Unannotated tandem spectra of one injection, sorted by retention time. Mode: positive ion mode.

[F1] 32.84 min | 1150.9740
vs (over 60%) | 1150.972
m (5 to 25%) | 625.274; 1012.881; 1141.468
w (up to 5%) | 367.132; 453.168; 711.239

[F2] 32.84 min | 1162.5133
vs (over 60%) | 1162.506
m (5 to 25%) | 1073.445
w (up to 5%) | 453.158

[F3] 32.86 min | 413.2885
vs (over 60%) | 413.283
m (5 to 25%) | 55.060; 157.082; 395.282
w (up to 5%) | 85.103

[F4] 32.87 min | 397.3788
vs (over 60%) | 335.294
s (25 to 60%) | 201.162; 307.294; 335.311
m (5 to 25%) | 67.056; 147.080; 317.289; 352.311; 352.330
w (up to 5%) | 57.077; 141.121

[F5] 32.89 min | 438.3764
vs (over 60%) | 239.139
m (5 to 25%) | 71.090; 89.059; 133.082; 239.153

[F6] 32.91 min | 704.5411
vs (over 60%) | 704.544
s (25 to 60%) | 504.309
m (5 to 25%) | 89.061; 133.089; 134.085; 402.721; 505.291; 505.318
w (up to 5%) | 505.331

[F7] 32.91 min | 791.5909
vs (over 60%) | 791.594
m (5 to 25%) | 133.086; 592.355; 592.373
w (up to 5%) | 89.061; 134.090; 177.106; 221.147; 309.190; 397.254; 591.346; 591.364; 774.574

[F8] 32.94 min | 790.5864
vs (over 60%) | 790.579
s (25 to 60%) | 591.360
m (5 to 25%) | 89.063; 133.087; 591.330
w (up to 5%) | 177.114

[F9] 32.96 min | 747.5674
vs (over 60%) | 747.571
m (5 to 25%) | 89.061; 177.107; 548.307; 548.336
w (up to 5%) | 547.339

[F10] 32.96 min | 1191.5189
vs (over 60%) | 1191.529
m (5 to 25%) | 155.074; 241.111; 453.163
w (up to 5%) | 156.075

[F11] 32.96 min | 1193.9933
vs (over 60%) | 1194.002
m (5 to 25%) | 797.800
w (up to 5%) | 539.201

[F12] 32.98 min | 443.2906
vs (over 60%) | 149.024; 398.224
m (5 to 25%) | 121.030; 233.112; 239.089; 240.096; 296.125; 385.182
w (up to 5%) | 296.140; 323.227

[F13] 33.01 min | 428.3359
vs (over 60%) | 319.292
s (25 to 60%) | 72.086; 199.169; 301.298; 336.310; 336.330
m (5 to 25%) | 55.055; 71.088; 81.074; 123.110; 228.237

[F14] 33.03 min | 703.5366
vs (over 60%) | 703.536
m (5 to 25%) | 133.088; 503.303; 504.306
w (up to 5%) | 89.061; 90.059; 177.108; 178.115; 221.137; 222.143; 309.181; 317.863; 353.192; 430.084; 503.337; 504.326; 686.480; 686.539

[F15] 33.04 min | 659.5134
vs (over 60%) | 659.518
s (25 to 60%) | 460.283
m (5 to 25%) | 177.114; 459.280; 642.497
w (up to 5%) | 89.060; 90.063; 134.090; 178.115; 221.133; 222.134; 265.168; 266.172

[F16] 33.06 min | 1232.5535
vs (over 60%) | 1232.570
m (5 to 25%) | 155.070
w (up to 5%) | 241.114; 259.109

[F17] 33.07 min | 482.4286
vs (over 60%) | 283.173
s (25 to 60%) | 133.086
m (5 to 25%) | 89.061; 177.108; 239.140
w (up to 5%) | 221.131

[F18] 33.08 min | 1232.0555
vs (over 60%) | 1232.043
m (5 to 25%) | 241.107; 327.159; 431.179
w (up to 5%) | 155.072; 259.116

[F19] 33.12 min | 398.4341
vs (over 60%) | 398.433
m (5 to 25%) | 149.024; 266.084
w (up to 5%) | 93.036

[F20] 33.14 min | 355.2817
vs (over 60%) | 355.284
m (5 to 25%) | 91.056; 200.857; 241.091; 243.065; 250.968
w (up to 5%) | 65.042; 152.064; 266.987

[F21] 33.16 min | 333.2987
vs (over 60%) | 91.053
s (25 to 60%) | 98.986
m (5 to 25%) | 241.285; 315.140

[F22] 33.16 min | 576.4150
vs (over 60%) | 576.418
m (5 to 25%) | 185.081; 285.242
w (up to 5%) | 89.062; 413.277; 413.301

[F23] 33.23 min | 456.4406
vs (over 60%) | 456.440
s (25 to 60%) | 227.198; 256.263
w (up to 5%) | 70.067; 88.077; 102.092; 199.167; 227.171; 228.226; 228.241; 255.221; 255.237; 274.273; 284.299

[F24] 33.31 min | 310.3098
vs (over 60%) | 69.073; 83.082; 293.270
s (25 to 60%) | 57.072; 79.058; 97.100; 107.087
m (5 to 25%) | 71.050; 114.094

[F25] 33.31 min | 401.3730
vs (over 60%) | 310.313
m (5 to 25%) | 95.085; 133.102; 293.296; 310.280; 321.320; 338.340; 356.325
w (up to 5%) | 69.072; 100.080; 135.113; 139.112; 142.124; 293.273

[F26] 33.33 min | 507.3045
vs (over 60%) | 353.305
s (25 to 60%) | 489.294; 507.304
m (5 to 25%) | 93.069; 155.009; 399.099
w (up to 5%) | 82.948; 98.984; 229.153; 411.099

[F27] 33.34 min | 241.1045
vs (over 60%) | 171.854; 195.089; 196.088; 197.068; 197.090
s (25 to 60%) | 55.059; 72.084; 93.073; 95.091; 213.082
m (5 to 25%) | 69.073; 115.049; 129.068

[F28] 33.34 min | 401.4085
vs (over 60%) | 310.304
s (25 to 60%) | 338.346
m (5 to 25%) | 81.074; 275.274; 321.316; 338.374
w (up to 5%) | 165.167; 293.289; 383.319

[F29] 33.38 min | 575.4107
vs (over 60%) | 575.411
w (up to 5%) | 57.072; 339.292; 442.309

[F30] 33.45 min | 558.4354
vs (over 60%) | 256.263
m (5 to 25%) | 80.951
w (up to 5%) | 517.119

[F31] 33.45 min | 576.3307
vs (over 60%) | 531.279
s (25 to 60%) | 119.086; 263.131; 397.197; 531.247; 576.328
m (5 to 25%) | 91.058; 107.087; 129.053; 133.064; 157.097; 307.112; 307.123; 397.217; 411.146
w (up to 5%) | 111.043; 235.152; 243.103; 411.175

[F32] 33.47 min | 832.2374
vs (over 60%) | 281.053; 355.069
s (25 to 60%) | 341.015
m (5 to 25%) | 147.069; 207.035; 227.122; 355.057; 355.085; 400.985; 429.103; 577.159
w (up to 5%) | 221.087

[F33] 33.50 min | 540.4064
vs (over 60%) | 283.044; 311.294; 327.190; 507.108
s (25 to 60%) | 256.223; 285.036
m (5 to 25%) | 73.029; 89.062; 108.041; 148.066; 177.117; 256.258; 256.278; 267.017; 281.046; 283.271; 284.053; 284.285; 285.045; 451.352; 495.371; 538.294

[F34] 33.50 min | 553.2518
vs (over 60%) | 553.248
m (5 to 25%) | 385.174
w (up to 5%) | 307.211; 421.355; 495.312

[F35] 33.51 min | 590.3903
vs (over 60%) | 427.312
s (25 to 60%) | 590.385
m (5 to 25%) | 185.082; 291.226; 573.384

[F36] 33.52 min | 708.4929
vs (over 60%) | 708.496
s (25 to 60%) | 495.260; 663.436; 663.460
m (5 to 25%) | 495.282; 551.317; 551.353; 607.373; 607.404
w (up to 5%) | 327.059

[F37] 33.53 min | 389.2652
vs (over 60%) | 268.001; 356.071
s (25 to 60%) | 73.048; 149.024; 251.968; 266.011; 266.995; 282.047; 372.098
m (5 to 25%) | 74.048; 129.054; 167.026; 207.033; 250.964; 268.966; 356.045; 356.090
w (up to 5%) | 121.029; 249.993; 281.050

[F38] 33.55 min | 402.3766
vs (over 60%) | 311.311
s (25 to 60%) | 283.264
m (5 to 25%) | 55.053; 57.073; 81.074; 100.078; 111.050; 275.267; 294.290
w (up to 5%) | 150.115

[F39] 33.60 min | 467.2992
vs (over 60%) | 467.302
m (5 to 25%) | 265.140; 293.179; 323.198
w (up to 5%) | 421.293

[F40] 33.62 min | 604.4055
vs (over 60%) | 441.327; 569.360
s (25 to 60%) | 359.163; 413.298
m (5 to 25%) | 157.082; 213.112; 231.131; 271.173; 341.157; 359.184; 413.276
w (up to 5%) | 80.952; 83.088; 139.075; 157.087; 359.142

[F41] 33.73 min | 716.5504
vs (over 60%) | 716.558
s (25 to 60%) | 503.307
m (5 to 25%) | 89.063; 133.089; 503.356
w (up to 5%) | 133.081

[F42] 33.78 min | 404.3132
vs (over 60%) | 404.316
s (25 to 60%) | 129.017; 358.305
m (5 to 25%) | 139.001; 185.085; 277.034; 297.089; 358.335; 376.319; 386.081

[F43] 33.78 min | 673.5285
vs (over 60%) | 459.270; 460.293
s (25 to 60%) | 133.082; 177.114; 656.513
m (5 to 25%) | 89.060; 89.067; 416.256; 460.276
w (up to 5%) | 90.063

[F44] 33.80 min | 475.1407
vs (over 60%) | 457.137; 475.141
s (25 to 60%) | 457.330
m (5 to 25%) | 363.177; 457.307

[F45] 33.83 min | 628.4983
vs (over 60%) | 628.495
s (25 to 60%) | 415.251
m (5 to 25%) | 89.061; 133.086; 177.112; 221.140; 371.235; 404.126; 611.483; 626.497
w (up to 5%) | 80.944; 136.045; 327.194; 327.205; 411.314; 516.260; 611.462

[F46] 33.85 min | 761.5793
vs (over 60%) | 548.321
s (25 to 60%) | 344.018

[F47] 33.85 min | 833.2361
vs (over 60%) | 356.062
s (25 to 60%) | 221.085; 222.081; 267.996; 355.084; 356.079; 400.992; 578.120; 833.246
m (5 to 25%) | 147.055; 281.056; 282.049; 341.009

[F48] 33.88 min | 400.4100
vs (over 60%) | 382.395
m (5 to 25%) | 81.073; 95.089; 400.415
w (up to 5%) | 71.049

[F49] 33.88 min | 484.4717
vs (over 60%) | 484.470
m (5 to 25%) | 228.231; 255.230; 256.260; 283.262
w (up to 5%) | 57.071; 69.069; 70.068; 71.090; 88.078; 102.090; 227.198; 246.243; 274.272; 284.276; 284.297; 302.296; 482.919

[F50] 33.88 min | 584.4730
vs (over 60%) | 371.227; 584.470
m (5 to 25%) | 89.061; 133.082; 177.109; 327.203; 566.448
w (up to 5%) | 283.184

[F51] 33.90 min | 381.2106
vs (over 60%) | 353.209; 381.207
m (5 to 25%) | 103.133

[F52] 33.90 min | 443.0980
vs (over 60%) | 443.092
m (5 to 25%) | 386.092
w (up to 5%) | 414.097

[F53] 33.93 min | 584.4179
vs (over 60%) | 371.228
m (5 to 25%) | 89.063; 133.089; 177.116; 221.136; 353.220; 567.448; 584.425
w (up to 5%) | 89.056; 133.079; 239.149

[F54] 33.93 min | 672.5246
vs (over 60%) | 459.277; 672.521
m (5 to 25%) | 89.062; 133.084; 177.105; 371.237
w (up to 5%) | 80.953; 87.049; 105.074; 265.164; 655.491

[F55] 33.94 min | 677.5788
vs (over 60%) | 377.297

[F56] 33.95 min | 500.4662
vs (over 60%) | 255.230; 283.263; 500.462
s (25 to 60%) | 227.202
m (5 to 25%) | 283.247
w (up to 5%) | 255.253

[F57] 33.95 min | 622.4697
vs (over 60%) | 622.461
m (5 to 25%) | 490.383; 604.421
w (up to 5%) | 118.999; 173.040

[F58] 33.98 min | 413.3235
vs (over 60%) | 101.036
s (25 to 60%) | 157.062

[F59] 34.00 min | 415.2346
vs (over 60%) | 119.085; 295.192
m (5 to 25%) | 91.056; 117.070; 227.138; 295.213; 313.211; 324.320; 351.223; 369.239

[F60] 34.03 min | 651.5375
vs (over 60%) | 651.532
m (5 to 25%) | 351.301; 633.551
w (up to 5%) | 70.067; 115.090

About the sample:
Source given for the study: vinegar
MS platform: Agilent 5977B,  TripleTOF5600
This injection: material: commercial vinegar
Project: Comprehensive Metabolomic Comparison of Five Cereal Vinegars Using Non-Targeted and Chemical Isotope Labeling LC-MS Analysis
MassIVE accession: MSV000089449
